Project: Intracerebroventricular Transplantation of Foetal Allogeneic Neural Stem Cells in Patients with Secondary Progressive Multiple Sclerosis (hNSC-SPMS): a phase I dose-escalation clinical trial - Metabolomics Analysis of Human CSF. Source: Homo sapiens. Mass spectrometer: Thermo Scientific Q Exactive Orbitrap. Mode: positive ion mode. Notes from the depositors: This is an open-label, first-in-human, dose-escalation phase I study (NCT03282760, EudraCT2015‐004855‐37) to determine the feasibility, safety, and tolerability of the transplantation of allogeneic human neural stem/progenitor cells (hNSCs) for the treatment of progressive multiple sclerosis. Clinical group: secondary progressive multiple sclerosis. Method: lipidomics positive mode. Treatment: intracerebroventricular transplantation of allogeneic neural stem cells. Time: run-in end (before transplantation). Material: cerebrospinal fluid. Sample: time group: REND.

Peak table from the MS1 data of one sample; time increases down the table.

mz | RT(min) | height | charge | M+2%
286.0995 | 1.19 | 3.8e5 | - | -
251.0367 | 1.19 | 3.5e5 | - | -
223.0635 | 1.21 | 6.0e7 | - | -
297.0822 | 1.21 | 5.8e7 | 1 | 14
389.1113 | 1.21 | 3.9e7 | 1 | 18
371.1009 | 1.21 | 3.0e7 | 1 | 18
299.0615 | 1.21 | 2.8e7 | - | -
411.0932 | 1.21 | 2.7e7 | 1 | 18
341.1083 | 1.21 | 1.5e7 | 1 | 12
281.0507 | 1.21 | 1.4e7 | - | -
225.0427 | 1.21 | 1.3e7 | 1 | 9
209.1023 | 1.21 | 9.4e6 | 1 | 7
224.0625 | 1.21 | 7.6e6 | 1 | 7
355.0695 | 1.21 | 7.5e6 | 1 | 15
283.1209 | 1.21 | 6.8e6 | 1 | 10
322.0774 | 1.21 | 6.5e6 | - | -
225.0602 | 1.21 | 5.9e6 | 1 | 4
427.0673 | 1.21 | 5.4e6 | 1 | 23
300.0608 | 1.21 | 5.2e6 | - | -
211.0815 | 1.21 | 4.0e6 | 1 | 7
248.0587 | 1.21 | 3.9e6 | 1 | 10
301.0581 | 1.21 | 3.7e6 | - | -
149.0448 | 1.21 | 3.5e6 | 1 | 8
167.0553 | 1.21 | 3.3e6 | 1 | 7
264.0900 | 1.21 | 3.2e6 | 1 | 12
285.1002 | 1.21 | 2.9e6 | - | -
190.0713 | 1.21 | 2.8e6 | 1 | 7
250.0379 | 1.21 | 2.8e6 | - | -
282.0497 | 1.21 | 2.3e6 | 1 | 14
191.0917 | 1.21 | 2.3e6 | 1 | 6
434.1692 | 1.21 | 2.1e6 | 1 | 20
406.1380 | 1.21 | 2.0e6 | 1 | 18
151.0241 | 1.21 | 1.8e6 | - | -
226.0420 | 1.21 | 1.8e6 | 1 | 7
287.0795 | 1.21 | 1.8e6 | - | -
283.0475 | 1.21 | 1.8e6 | - | -
338.1086 | 1.21 | 1.7e6 | 1 | 14
192.0505 | 1.21 | 1.6e6 | - | -
207.0315 | 1.21 | 1.6e6 | - | -
169.0346 | 1.21 | 1.5e6 | - | -
283.0303 | 1.21 | 1.5e6 | - | -
251.1491 | 1.21 | 1.4e6 | 1 | 7
269.0689 | 1.21 | 1.4e6 | - | -
415.1269 | 1.21 | 1.3e6 | 1 | 19
323.0767 | 1.21 | 1.3e6 | - | -
324.0739 | 1.21 | 8.1e5 | 1 | -
359.1189 | 1.21 | 8.0e5 | 1 | 10
271.0481 | 1.21 | 7.9e5 | - | -
210.1017 | 1.21 | 7.5e5 | 1 | -
193.0711 | 1.21 | 7.0e5 | - | -
420.1534 | 1.21 | 6.1e5 | 1 | 22
357.1395 | 1.21 | 5.4e5 | 1 | 15
213.0608 | 1.21 | 5.1e5 | - | -
302.0570 | 1.21 | 4.9e5 | - | -
471.1020 | 1.21 | 4.7e5 | 1 | 43
229.0188 | 1.21 | 4.4e5 | - | -
343.0890 | 1.21 | 4.0e5 | - | -
433.0754 | 1.21 | 3.8e5 | 1 | -
393.1051 | 1.21 | 3.8e5 | - | -
150.0444 | 1.21 | 3.8e5 | - | -
265.0894 | 1.21 | 3.8e5 | - | -
375.0933 | 1.21 | 3.7e5 | - | -
212.0809 | 1.21 | 3.6e5 | - | -
408.1172 | 1.23 | 1.6e6 | 1 | 17
391.0904 | 1.23 | 1.0e6 | 1 | -
433.1376 | 1.23 | 5.2e5 | 1 | 18
359.0281 | 1.23 | 3.6e5 | 1 | 15
435.0547 | 1.23 | 3.4e5 | 1 | -
355.2839 | 1.25 | 1.3e6 | 1 | -
395.2764 | 1.25 | 7.1e5 | 1 | -
184.0818 | 1.34 | 1.9e6 | 1 | -
325.2346 | 1.49 | 6.1e5 | - | -
285.2422 | 1.49 | 3.4e5 | - | -
336.3256 | 1.53 | 4.1e5 | - | -
371.1008 | 1.55 | 1.2e8 | 1 | 18
463.1299 | 1.55 | 1.1e8 | 1 | 24
445.1194 | 1.55 | 5.7e7 | 1 | 23
480.1566 | 1.55 | 2.8e7 | 1 | 23
485.1120 | 1.55 | 2.2e7 | 1 | 23
429.0882 | 1.55 | 6.8e6 | 1 | 21
501.0859 | 1.55 | 4.9e6 | - | -
508.1880 | 1.55 | 4.9e6 | 1 | -
241.0739 | 1.55 | 3.2e6 | - | -
521.1832 | 1.55 | 3.0e6 | - | -
338.1086 | 1.55 | 2.5e6 | 1 | 12
467.1238 | 1.55 | 2.0e6 | 1 | -
494.1722 | 1.55 | 1.1e6 | - | -
449.1143 | 1.55 | 1.1e6 | 1 | -
375.0940 | 1.55 | 1.1e6 | 1 | -
462.1462 | 1.55 | 8.8e5 | - | -
523.1805 | 1.55 | 8.2e5 | - | -
504.0836 | 1.55 | 5.6e5 | - | -
242.0727 | 1.55 | 4.5e5 | - | -
511.1857 | 1.55 | 4.3e5 | - | -
147.0657 | 1.55 | 3.8e5 | - | -
297.0821 | 1.57 | 1.1e8 | 1 | 14
223.0634 | 1.57 | 9.6e7 | - | -
299.0614 | 1.57 | 5.0e7 | - | -
281.0506 | 1.57 | 2.8e7 | - | -
341.1083 | 1.57 | 2.6e7 | 1 | 12
355.0694 | 1.57 | 2.3e7 | 1 | 16
225.0427 | 1.57 | 1.9e7 | - | -
209.1022 | 1.57 | 1.9e7 | 1 | 7
224.0624 | 1.57 | 1.3e7 | 1 | 7
322.0773 | 1.57 | 1.2e7 | - | -
225.0602 | 1.57 | 1.0e7 | 1 | 4
300.0607 | 1.57 | 9.7e6 | - | -
283.1209 | 1.57 | 9.1e6 | - | -
149.0447 | 1.57 | 7.9e6 | 1 | 7
167.0553 | 1.57 | 6.8e6 | 1 | 7
211.0814 | 1.57 | 6.4e6 | 1 | 8
227.0218 | 1.57 | 6.1e6 | - | -
191.0916 | 1.57 | 6.1e6 | 1 | 6
301.0580 | 1.57 | 6.0e6 | - | -
248.0586 | 1.57 | 5.5e6 | - | -
190.0712 | 1.57 | 5.4e6 | 1 | 8
282.0495 | 1.57 | 5.1e6 | 1 | 8
285.1001 | 1.57 | 3.6e6 | - | -
251.1490 | 1.57 | 3.6e6 | 1 | 7
264.0899 | 1.57 | 3.5e6 | 1 | 11
283.0473 | 1.57 | 3.4e6 | 1 | 6
250.0379 | 1.57 | 3.3e6 | - | -
207.0315 | 1.57 | 3.0e6 | 1 | 12
229.0012 | 1.57 | 3.0e6 | - | -
151.0240 | 1.57 | 3.0e6 | 1 | 11
226.0419 | 1.57 | 2.8e6 | 1 | 6
169.0345 | 1.57 | 2.5e6 | 1 | 5
192.0505 | 1.57 | 2.5e6 | 1 | 10
283.0302 | 1.57 | 2.4e6 | - | -
287.0794 | 1.57 | 2.4e6 | - | -
323.0766 | 1.57 | 2.2e6 | - | -
227.0394 | 1.57 | 2.0e6 | - | -
269.0688 | 1.57 | 1.9e6 | - | -
252.0171 | 1.57 | 1.7e6 | - | -
210.1017 | 1.57 | 1.6e6 | 1 | -
267.0896 | 1.57 | 1.6e6 | - | -
324.0738 | 1.57 | 1.5e6 | 1 | -
193.0710 | 1.57 | 1.4e6 | - | -
359.1188 | 1.57 | 1.2e6 | 1 | 17
289.0587 | 1.57 | 1.2e6 | - | -
357.1395 | 1.57 | 1.1e6 | 1 | 16
284.1208 | 1.57 | 1.1e6 | 1 | 12
271.0480 | 1.57 | 9.3e5 | - | -
285.1173 | 1.57 | 9.2e5 | 1 | -
227.1125 | 1.57 | 8.7e5 | - | -
228.0210 | 1.57 | 8.5e5 | 1 | -
168.0548 | 1.57 | 7.8e5 | - | -
302.0571 | 1.57 | 7.7e5 | 1 | -
150.0443 | 1.57 | 7.5e5 | - | -
213.0607 | 1.57 | 7.2e5 | - | -
266.0691 | 1.57 | 7.2e5 | - | -
249.0577 | 1.57 | 6.8e5 | - | -
212.0807 | 1.57 | 6.6e5 | - | -
266.9977 | 1.57 | 5.9e5 | 1 | -
192.0911 | 1.57 | 5.8e5 | - | -
250.0554 | 1.57 | 5.8e5 | - | -
268.9780 | 1.57 | 5.7e5 | - | -
179.8772 | 1.57 | 5.7e5 | - | -
174.0400 | 1.57 | 5.7e5 | - | -
229.0188 | 1.57 | 5.4e5 | - | -
285.0095 | 1.57 | 5.4e5 | - | -
343.0890 | 1.57 | 5.0e5 | - | -
267.0342 | 1.57 | 4.9e5 | - | -
373.0795 | 1.57 | 4.8e5 | - | -
265.0892 | 1.57 | 4.7e5 | - | -
287.0966 | 1.57 | 4.6e5 | - | -
251.0368 | 1.57 | 4.5e5 | - | -
171.0138 | 1.57 | 4.4e5 | - | -
284.0290 | 1.57 | 4.2e5 | - | -
230.0004 | 1.57 | 4.1e5 | - | -
286.0994 | 1.57 | 4.0e5 | 1 | -
331.1055 | 1.57 | 3.9e5 | 1 | -
252.0348 | 1.57 | 3.8e5 | - | -
208.0313 | 1.57 | 3.7e5 | - | -
389.1112 | 1.59 | 4.1e7 | 1 | 18
406.1378 | 1.59 | 2.0e6 | 1 | 19
253.1283 | 1.59 | 1.1e6 | - | -
352.3205 | 1.59 | 5.6e5 | 1 | -
393.1040 | 1.59 | 5.0e5 | - | -
471.1019 | 1.59 | 4.6e5 | - | -
408.1171 | 1.61 | 2.0e6 | 1 | 15
391.0906 | 1.61 | 1.5e6 | 1 | 14
433.1377 | 1.61 | 6.9e5 | 1 | 22
359.0282 | 1.61 | 6.9e5 | 1 | 15
280.2632 | 1.61 | 5.8e5 | - | -
355.2839 | 1.63 | 1.6e6 | 1 | -
403.1270 | 1.63 | 1.4e6 | - | -
237.0790 | 1.63 | 1.2e6 | - | -
395.2763 | 1.63 | 6.6e5 | 1 | -
420.1534 | 1.63 | 5.9e5 | 1 | -
425.1089 | 1.63 | 5.2e5 | - | -
373.2943 | 1.63 | 3.5e5 | - | -
449.0785 | 1.63 | 3.5e5 | 1 | 24
558.1341 | 1.73 | 1.1e6 | - | -
630.1727 | 1.73 | 5.6e5 | 1 | 41
671.1988 | 1.73 | 3.8e5 | 1 | 50
354.3363 | 1.77 | 4.8e5 | 1 | -
282.2788 | 1.79 | 3.5e6 | 1 | -
654.3306 | 1.79 | 1.9e6 | 1 | -
353.2661 | 1.79 | 1.5e6 | 1 | -
